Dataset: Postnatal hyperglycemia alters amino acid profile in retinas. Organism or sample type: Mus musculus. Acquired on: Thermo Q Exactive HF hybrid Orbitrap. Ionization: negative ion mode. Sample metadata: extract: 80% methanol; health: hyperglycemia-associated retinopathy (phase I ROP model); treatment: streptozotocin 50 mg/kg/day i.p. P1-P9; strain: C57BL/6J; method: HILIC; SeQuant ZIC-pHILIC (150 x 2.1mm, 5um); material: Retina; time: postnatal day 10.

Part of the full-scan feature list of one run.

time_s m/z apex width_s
1021 641.1323 1.3e6 11
1021 240.0508 7.4e5 16
1021 110.0235 4.0e5 16
1021 663.1146 3.5e5 15
1021 418.0296 2.8e5 14
1021 111.0076 2.5e5 29
1022 320.0618 2.9e7 16
1022 216.0507 5.8e5 14
1022 418.0390 2.6e5 16
1026 342.0438 7.2e5 23
1030 364.0260 2.2e5 26
1057 131.0814 2.8e5 25
1060 106.0399 2.1e5 18
1095 116.9273 2.2e5 113
1152 145.0970 4.5e6 21
1153 153.1113 2.6e5 19
1153 185.0898 2.0e5 26
1165 318.8575 2.2e5 19
1169 106.0398 2.0e5 11
1177 116.9273 2.0e5 39
1200 172.9569 8.1e5 350
1210 173.1033 3.2e6 26
1210 195.0854 3.7e5 28
1211 131.0813 2.9e5 24
1214 183.1116 5.4e5 25
1218 96.9589 2.1e5 118
1243 116.9273 2.2e5 62
1349 90.9702 2.3e5 561
1442 94.9917 2.7e5 270
1466 367.8814 4.3e5 44
1472 100.9843 1.5e7 34
1472 188.9383 5.8e6 22
1472 184.9669 3.7e6 28
1472 294.9030 2.1e6 21
1472 80.0105 1.7e6 28
1472 272.9212 7.3e5 20
1472 96.9870 6.1e5 25
1474 228.9311 6.2e6 20
1474 122.9662 5.0e6 25
1474 334.8956 1.4e6 20
1474 140.9769 9.7e5 28
1474 206.9489 8.4e5 22
1475 162.9588 1.1e7 22
1475 166.9561 5.1e6 25
1475 400.8673 1.3e6 34
1475 268.9238 8.3e5 17
1475 347.8852 4.9e5 44
1475 124.0003 3.2e5 22
1475 145.9823 3.1e5 20
1475 440.8599 2.6e5 25
1475 506.8318 2.0e5 41
1475 312.9137 2.0e5 18
1476 144.9742 4.9e6 35
1476 356.9035 2.5e5 20
1476 612.7964 2.4e5 41
1476 250.9391 2.3e5 22
1495 244.9051 2.5e5 14
1496 204.9123 6.3e5 17
1502 182.9302 7.2e5 32
1502 138.9402 5.7e5 30
1513 220.8864 1.1e6 42
1515 276.8531 3.1e5 35
1521 320.8429 2.1e5 36
1522 139.9743 1.0e7 32
1522 95.9844 4.3e6 36
1522 200.9024 1.2e6 29
1522 398.8173 1.1e6 22
1522 374.7727 8.4e5 19
1522 216.9150 5.8e5 26
1522 119.0004 4.9e5 28
1522 300.8591 4.3e5 24
1522 254.8711 3.6e5 21
1523 116.9582 1.9e7 39
1523 160.9481 1.5e7 35
1523 198.9042 8.7e6 29
1523 298.8610 2.0e6 25
1523 292.8271 1.7e6 24
1523 162.9463 1.1e6 35
1523 177.9304 8.8e5 26
1523 498.7739 3.1e5 19
1525 236.8604 1.2e7 26
1525 154.9142 2.9e6 29
1525 336.8170 2.8e6 22
1525 72.9684 1.9e6 35
1525 436.7731 1.1e6 19
1525 536.7298 3.1e5 19
1525 430.7392 2.3e5 19
1526 260.9051 2.1e6 29
1526 360.8615 3.8e5 25
1527 161.9515 3.1e5 35
1527 474.7292 2.2e5 19
1528 376.7709 2.9e5 19
1573 204.9124 2.2e5 46
